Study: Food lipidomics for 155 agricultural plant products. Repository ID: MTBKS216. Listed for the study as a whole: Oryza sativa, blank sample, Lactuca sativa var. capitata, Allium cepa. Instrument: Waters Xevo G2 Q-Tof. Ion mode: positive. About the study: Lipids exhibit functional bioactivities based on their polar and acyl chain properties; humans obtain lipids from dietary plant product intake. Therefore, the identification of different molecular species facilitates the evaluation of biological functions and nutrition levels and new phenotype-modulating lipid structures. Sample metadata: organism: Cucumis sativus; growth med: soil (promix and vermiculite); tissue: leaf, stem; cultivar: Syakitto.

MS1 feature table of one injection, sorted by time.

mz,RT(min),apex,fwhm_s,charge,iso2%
147.935,0.05,6.1e2,1,-,-
183.136,0.05,4.6e2,2,-,-
190.962,0.06,8.9e2,3,-,-
169.133,0.07,5.1e2,4,-,-
129.105,0.07,4.2e2,1,-,-
171.150,0.09,7.9e2,3,-,-
199.170,0.10,5.5e2,2,-,-
170.131,0.10,8.6e2,2,-,-
171.139,0.10,8.4e2,1,-,-
211.168,0.12,4.1e2,2,-,-
199.169,0.12,6.0e2,2,-,-
149.936,0.14,8.9e2,1,-,-
149.023,0.14,4.6e2,3,-,-
391.282,0.15,4.3e2,3,-,-
155.112,0.15,3.6e2,4,-,-
146.976,0.15,3.7e2,1,-,-
190.957,0.16,5.5e2,2,-,-
188.960,0.16,7.4e2,3,-,-
171.148,0.17,9.5e2,2,-,-
128.105,0.17,3.7e2,1,-,-
155.971,0.18,3.9e2,2,-,-
149.937,0.19,4.0e2,2,-,-
149.932,0.20,9.4e2,5,-,-
190.958,0.21,6.2e2,4,-,-
169.133,0.21,3.7e2,5,-,-
167.110,0.21,3.5e2,2,-,-
170.129,0.22,5.6e2,6,-,-
155.977,0.22,4.2e2,1,-,-
188.960,0.23,9.4e2,2,-,-
429.241,0.23,3.8e2,4,-,-
365.062,0.24,9.2e2,7,-,-
448.177,0.24,6.3e2,3,-,-
170.062,0.24,5.8e2,4,-,-
204.031,0.24,5.1e2,4,-,-
170.133,0.24,4.0e2,5,-,-
195.065,0.25,1.6e3,7,-,-
184.083,0.25,1.5e3,4,-,-
165.053,0.25,6.3e2,7,-,-
225.076,0.25,5.0e2,5,-,-
508.192,0.25,4.0e2,4,-,-
189.044,0.26,1.3e3,8,-,-
617.199,0.26,1.2e3,3,-,-
104.108,0.26,1.0e3,4,-,-
425.082,0.26,7.9e2,5,-,-
223.131,0.26,7.7e2,7,-,-
423.142,0.26,4.7e2,3,-,-
122.926,0.26,4.4e2,2,-,-
130.085,0.27,1.3e3,8,-,-
118.087,0.27,1.1e3,5,-,-
339.107,0.27,1.1e3,7,-,-
170.067,0.27,1.0e3,7,-,-
747.376,0.27,9.3e2,7,-,-
483.131,0.27,7.9e2,6,-,-
549.230,0.27,7.8e2,7,-,-
166.072,0.27,6.7e2,4,-,-
130.159,0.27,5.8e2,6,-,-
359.165,0.27,3.6e2,7,-,-
217.072,0.29,1.2e3,5,-,-
293.050,0.29,1.0e3,5,-,-
147.933,0.29,7.3e2,8,-,-
136.065,0.29,7.2e2,6,-,-
235.075,0.29,5.3e2,7,-,-
448.157,0.29,4.1e2,5,-,-
275.075,0.32,1.6e3,7,-,-
197.118,0.32,1.3e3,7,-,-
746.388,0.32,8.4e2,6,-,-
665.389,0.32,8.0e2,6,-,-
147.044,0.32,7.5e2,7,-,-
508.179,0.32,6.7e2,8,-,-
207.055,0.32,5.2e2,6,-,-
141.093,0.32,3.6e2,6,-,-
217.052,0.34,1.5e3,7,-,-
163.134,0.34,5.7e2,8,-,-
561.336,0.34,5.2e2,9,-,-
309.100,0.34,5.2e2,3,-,-
207.160,0.34,4.0e2,8,-,-
171.149,0.36,1.6e3,9,-,-
483.307,0.36,1.5e3,10,1,22
207.138,0.36,5.4e2,3,-,-
190.957,0.36,5.0e2,3,-,-
188.964,0.37,6.0e2,9,-,-
754.436,0.37,4.3e2,6,-,-
583.320,0.38,7.6e2,6,-,-
727.442,0.38,3.7e2,9,-,-
592.385,0.39,1.4e3,6,-,-
195.142,0.39,4.1e2,3,-,-
694.450,0.39,3.6e2,4,-,-
211.133,0.39,3.6e2,9,-,-
180.105,0.40,6.9e2,4,-,-
580.394,0.40,6.5e2,5,-,-
580.371,0.40,7.8e2,7,-,-
335.194,0.40,5.0e2,4,-,-
125.101,0.40,3.5e2,2,-,-
187.128,0.41,6.0e2,3,-,-
169.138,0.41,4.3e2,3,-,-
291.187,0.42,4.6e2,2,-,-
181.123,0.44,1.2e3,7,1,-
291.196,0.44,7.3e2,1,1,-
169.128,0.44,4.4e2,2,-,-
391.283,0.44,3.9e2,2,-,-
188.958,0.44,7.2e2,12,-,-
336.053,0.46,4.4e2,2,-,-
155.974,0.46,5.9e2,1,-,-
228.195,0.46,3.8e2,4,-,-
185.154,0.46,3.8e2,2,-,-
181.103,0.46,3.5e2,2,-,-
279.087,0.47,3.7e2,1,-,-
177.053,0.48,4.2e2,2,-,-
199.133,0.48,8.7e2,5,-,-
149.024,0.48,5.9e2,6,-,-
199.181,0.49,1.7e3,5,-,-
215.156,0.50,8.7e2,2,-,-
291.198,0.50,3.6e2,3,-,-
171.151,0.50,7.4e2,4,-,-
170.137,0.51,6.4e2,2,-,-
128.108,0.52,3.6e2,5,-,-
170.130,0.52,7.0e2,7,-,-
257.193,0.52,4.3e2,2,-,-
169.132,0.53,5.2e2,1,-,-
199.128,0.53,9.6e2,3,-,-
255.158,0.53,9.5e2,2,-,-
197.007,0.53,3.7e2,3,-,-
182.987,0.53,4.6e2,6,-,-
217.105,0.53,3.5e2,2,-,-
173.153,0.54,4.7e2,2,-,-
364.083,0.54,4.3e2,5,-,-
190.954,0.55,6.9e2,4,-,-
217.158,0.55,4.3e2,2,-,-
199.172,0.57,6.8e2,2,-,-
249.206,0.57,1.7e3,4,1,-
144.982,0.57,6.2e2,5,-,-
181.119,0.57,5.3e2,4,-,-
321.057,0.57,3.6e2,4,-,-
147.932,0.57,9.6e2,17,-,-
362.081,0.57,4.1e2,3,-,-
213.182,0.58,3.5e2,2,-,-
258.121,0.59,4.4e2,2,-,-
275.204,0.59,4.8e2,1,-,-
181.156,0.60,7.7e2,2,-,-
169.137,0.60,3.5e2,1,-,-
251.182,0.61,5.4e2,2,-,-
129.104,0.61,5.1e2,1,-,-
155.975,0.62,4.1e2,1,-,-
267.186,0.63,4.9e2,2,-,-
171.132,0.63,3.5e2,1,-,-
225.196,0.63,1.7e3,4,-,-
204.130,0.64,3.9e2,2,-,-
190.959,0.64,9.7e2,2,-,-
197.001,0.65,1.0e3,4,-,-
288.290,0.65,6.0e2,4,-,-
144.985,0.66,6.1e2,5,-,-
170.132,0.66,5.3e2,2,-,-
128.111,0.66,3.8e2,2,-,-
171.149,0.68,8.9e2,12,-,-
197.004,0.69,5.6e2,3,-,-
213.182,0.69,4.1e2,2,-,-
169.135,0.69,4.7e2,2,-,-
199.171,0.70,7.4e2,2,-,-
188.959,0.71,7.6e2,6,-,-
226.199,0.71,4.0e2,4,-,-
187.125,0.71,3.9e2,1,-,-
139.048,0.71,3.9e2,2,-,-
214.140,0.71,4.8e2,2,-,-
171.146,0.72,7.7e2,4,-,-
269.199,0.72,5.9e2,2,-,-
181.122,0.72,9.9e2,6,-,-
227.200,0.72,9.5e2,1,-,-
170.132,0.72,5.7e2,2,-,-
213.149,0.73,1.5e3,9,1,-
197.003,0.73,7.3e2,3,-,-
196.135,0.73,7.3e2,2,-,-
155.977,0.74,3.5e2,3,-,-
219.175,0.74,6.8e2,5,-,-
199.173,0.74,4.8e2,2,-,-
169.133,0.75,3.8e2,3,-,-
171.149,0.75,9.3e2,3,-,-
218.156,0.76,3.6e2,3,-,-
196.999,0.77,5.6e2,2,-,-
149.932,0.77,9.2e2,9,-,-
227.065,0.78,6.9e2,2,-,-
293.200,0.78,4.8e2,2,-,-
182.987,0.79,6.7e2,2,-,-
334.294,0.79,3.8e2,3,-,-
267.186,0.79,1.4e3,3,-,-
149.936,0.80,7.1e2,2,-,-
169.128,0.80,3.6e2,1,-,-
268.190,0.80,1.0e3,3,-,-
170.128,0.80,8.9e2,6,-,-
213.186,0.80,4.2e2,1,-,-
227.061,0.80,4.8e2,2,-,-
267.183,0.81,1.1e3,2,-,-
147.934,0.81,9.3e2,8,-,-
144.982,0.82,6.8e2,3,-,-
197.004,0.82,6.3e2,1,-,-
128.110,0.82,3.8e2,3,-,-
283.207,0.82,3.7e2,3,-,-
149.023,0.83,4.7e2,6,-,-
227.065,0.83,4.6e2,3,-,-
199.169,0.83,3.7e2,5,-,-
202.122,0.83,3.5e2,2,-,-
190.959,0.83,9.0e2,11,-,-
267.185,0.84,9.4e2,3,-,-
244.266,0.84,5.0e2,4,-,-
227.200,0.84,3.6e2,3,-,-
288.290,0.84,1.0e3,6,-,-
129.104,0.84,3.7e2,2,-,-
268.191,0.86,5.4e2,1,-,-
294.213,0.86,3.7e2,1,-,-
169.131,0.86,4.6e2,3,-,-
188.960,0.87,8.6e2,11,-,-
149.020,0.87,5.2e2,2,-,-
391.283,0.88,5.0e2,2,-,-
155.973,0.89,7.2e2,1,-,-
149.025,0.89,4.1e2,2,-,-
181.121,0.89,9.0e2,2,-,-
144.983,0.89,5.6e2,2,-,-
275.202,0.89,5.1e2,5,-,-
209.189,0.89,4.1e2,4,-,-
197.000,0.90,6.0e2,4,-,-
288.284,0.90,5.1e2,2,-,-
230.248,0.90,5.0e2,3,-,-
199.170,0.91,5.4e2,4,-,-
197.003,0.92,7.0e2,2,-,-
149.931,0.93,8.8e2,9,-,-
182.986,0.93,4.7e2,4,-,-
153.128,0.93,5.5e2,3,-,-
293.211,0.95,1.8e3,8,-,-
227.166,0.95,1.6e3,4,-,-
304.294,0.95,5.1e2,2,-,-
128.107,0.95,4.3e2,2,-,-
181.121,0.95,1.1e3,3,1,-
155.981,0.96,3.5e2,2,-,-
213.188,0.96,4.6e2,2,-,-
129.104,0.98,3.9e2,2,-,-
155.974,0.98,4.4e2,4,-,-
294.206,0.99,1.7e3,8,-,-
149.932,0.99,1.1e3,9,-,-
203.106,0.99,5.1e2,2,-,-
144.982,0.99,4.8e2,2,-,-
147.931,0.99,9.3e2,9,-,-
304.290,0.99,4.6e2,2,-,-
277.183,1.00,5.8e2,3,-,-
277.177,1.01,7.2e2,2,-,-
181.118,1.01,5.0e2,1,-,-
213.189,1.01,4.5e2,4,-,-
197.000,1.01,4.4e2,5,-,-
171.149,1.03,8.8e2,14,-,-
144.986,1.04,3.8e2,4,-,-
227.201,1.04,3.7e2,1,-,-
147.935,1.05,9.7e2,5,-,-
199.137,1.06,4.0e2,1,-,-
171.152,1.07,9.3e2,2,-,-
277.180,1.07,5.4e2,1,-,-
182.988,1.07,4.7e2,3,-,-
182.984,1.07,5.6e2,3,-,-
301.213,1.07,3.9e2,2,-,-
199.170,1.07,5.4e2,2,-,-
128.109,1.08,4.6e2,1,-,-
144.983,1.08,6.7e2,2,-,-
149.026,1.08,3.5e2,4,-,-
169.135,1.10,5.1e2,2,-,-
227.167,1.10,4.6e2,3,-,-
207.164,1.10,5.5e2,2,-,-
599.400,1.12,4.0e2,4,-,-
171.150,1.13,7.5e2,3,-,-
170.127,1.13,6.6e2,5,-,-
327.228,1.13,4.0e2,2,-,-
391.281,1.13,3.9e2,2,-,-
144.985,1.13,4.8e2,4,-,-
207.159,1.13,4.2e2,1,-,-
169.128,1.14,3.5e2,1,-,-
188.960,1.14,7.6e2,10,-,-
391.267,1.14,5.7e2,2,-,-
197.002,1.14,6.2e2,6,-,-
155.977,1.14,4.8e2,2,-,-
170.131,1.15,6.9e2,4,-,-
149.030,1.15,3.7e2,2,-,-
190.963,1.15,5.3e2,1,-,-
147.936,1.16,6.9e2,2,-,-
149.933,1.16,1.1e3,8,-,-
171.148,1.16,7.5e2,2,-,-
128.110,1.16,4.1e2,4,-,-
599.413,1.17,7.4e2,2,-,-
149.026,1.17,4.5e2,4,-,-
373.251,1.17,6.1e2,2,-,-
169.135,1.18,5.2e2,2,-,-
111.094,1.18,3.5e2,2,-,-
190.958,1.18,7.5e2,1,-,-
129.106,1.18,4.5e2,2,-,-
601.424,1.19,5.8e2,2,-,-
207.169,1.19,4.8e2,2,-,-
169.131,1.19,3.8e2,2,-,-
172.952,1.20,4.8e2,2,-,-
277.217,1.20,1.0e3,8,-,-
167.099,1.20,4.0e2,2,-,-
276.202,1.21,6.1e2,2,-,-
301.213,1.22,3.6e2,2,-,-
190.959,1.23,8.1e2,3,-,-
169.124,1.23,6.1e2,2,-,-
147.933,1.23,1.1e3,10,-,-
181.123,1.23,4.2e2,3,-,-
391.265,1.23,5.6e2,5,-,-
111.095,1.24,3.7e2,2,-,-
149.931,1.24,1.2e3,1,-,-
199.173,1.24,4.2e2,2,-,-
267.173,1.25,6.2e2,2,-,-
309.222,1.26,4.3e2,2,-,-
600.415,1.26,4.1e2,1,-,-
227.201,1.26,4.2e2,3,-,-
128.111,1.26,3.6e2,3,-,-
167.032,1.27,4.3e2,2,-,-
267.167,1.28,4.6e2,3,-,-
602.431,1.28,4.3e2,2,-,-
601.418,1.28,4.3e2,2,-,-
196.998,1.29,5.4e2,4,-,-
209.083,1.30,1.8e3,6,1,-
150.029,1.30,1.7e3,5,-,-
191.074,1.30,8.3e2,5,-,-
167.035,1.30,7.4e2,3,-,-
171.152,1.31,9.7e2,6,-,-
199.175,1.31,7.3e2,4,-,-
181.126,1.31,3.7e2,2,-,-
265.143,1.32,1.3e3,7,1,-
267.172,1.32,5.3e2,3,-,-
335.258,1.34,4.5e2,3,-,-
169.136,1.35,5.3e2,6,-,-
273.190,1.35,4.2e2,4,-,-
599.399,1.36,4.3e2,3,-,-
167.040,1.36,3.5e2,4,-,-
197.002,1.38,6.4e2,4,-,-
128.109,1.38,6.2e2,2,-,-
227.166,1.38,4.0e2,3,-,-
188.956,1.40,9.9e2,3,-,-
888.527,1.40,3.6e2,2,-,-
170.129,1.40,1.0e3,5,-,-
316.320,1.40,5.1e2,2,-,-
477.281,1.41,6.7e2,4,-,-
197.005,1.41,4.2e2,2,-,-
602.426,1.42,4.5e2,5,-,-
301.212,1.42,4.3e2,2,-,-
144.980,1.42,4.2e2,2,-,-
618.421,1.42,8.0e2,2,-,-
171.153,1.42,7.2e2,3,-,-
114.093,1.42,4.3e2,2,-,-
129.095,1.43,4.8e2,1,-,-
227.200,1.43,3.7e2,4,-,-
147.933,1.44,1.1e3,12,-,-
619.433,1.44,4.5e2,3,-,-
332.323,1.44,4.2e2,2,-,-
190.958,1.45,9.5e2,14,-,-
688.487,1.45,4.6e2,2,-,-
114.093,1.45,4.2e2,1,-,-
520.326,1.45,3.6e2,4,-,-
601.424,1.45,1.1e3,7,-,-
188.962,1.45,7.2e2,6,-,-
169.133,1.45,4.6e2,3,-,-
888.558,1.46,4.9e2,2,-,-
197.001,1.46,4.4e2,3,-,-
888.520,1.47,3.8e2,2,-,-
600.412,1.47,3.7e2,5,-,-
618.436,1.47,8.2e2,4,-,-
643.237,1.48,1.3e3,5,-,-
188.956,1.48,7.4e2,2,-,-
128.106,1.48,6.6e2,3,-,-
483.272,1.48,5.5e2,3,-,-
465.259,1.49,7.1e2,3,-,-
644.232,1.49,6.8e2,5,-,-
642.231,1.49,6.7e2,4,-,-
319.299,1.49,6.3e2,2,-,-
128.110,1.49,3.8e2,2,-,-
645.237,1.49,5.1e2,3,-,-
537.299,1.50,1.3e3,1,-,-
616.390,1.50,4.8e2,2,-,-
319.309,1.51,1.3e3,2,-,-
170.131,1.51,7.6e2,6,-,-
169.135,1.51,4.9e2,5,-,-
181.126,1.51,4.2e2,2,-,-
497.308,1.52,1.2e3,4,-,-
149.933,1.52,9.0e2,6,-,-
335.258,1.52,8.0e2,4,-,-
574.403,1.52,7.4e2,2,-,-
602.431,1.52,6.7e2,2,-,-
447.256,1.52,5.8e2,2,-,-
547.363,1.52,4.1e2,5,-,-
597.401,1.52,6.7e2,2,-,-
538.303,1.52,5.5e2,4,-,-
241.214,1.52,5.4e2,3,-,-
197.008,1.52,4.5e2,3,-,-
319.305,1.53,7.7e2,3,-,-
261.236,1.53,4.5e2,1,-,-
615.401,1.53,3.8e2,3,-,-
574.395,1.53,7.5e2,2,-,-
383.257,1.54,3.7e2,2,-,-
537.303,1.54,1.4e3,3,-,-
618.426,1.54,1.2e3,4,-,-
546.364,1.54,1.1e3,3,-,-
648.427,1.55,5.1e2,2,-,-
261.219,1.55,6.4e2,5,-,-
199.171,1.55,6.1e2,4,-,-
149.025,1.55,4.8e2,10,-,-
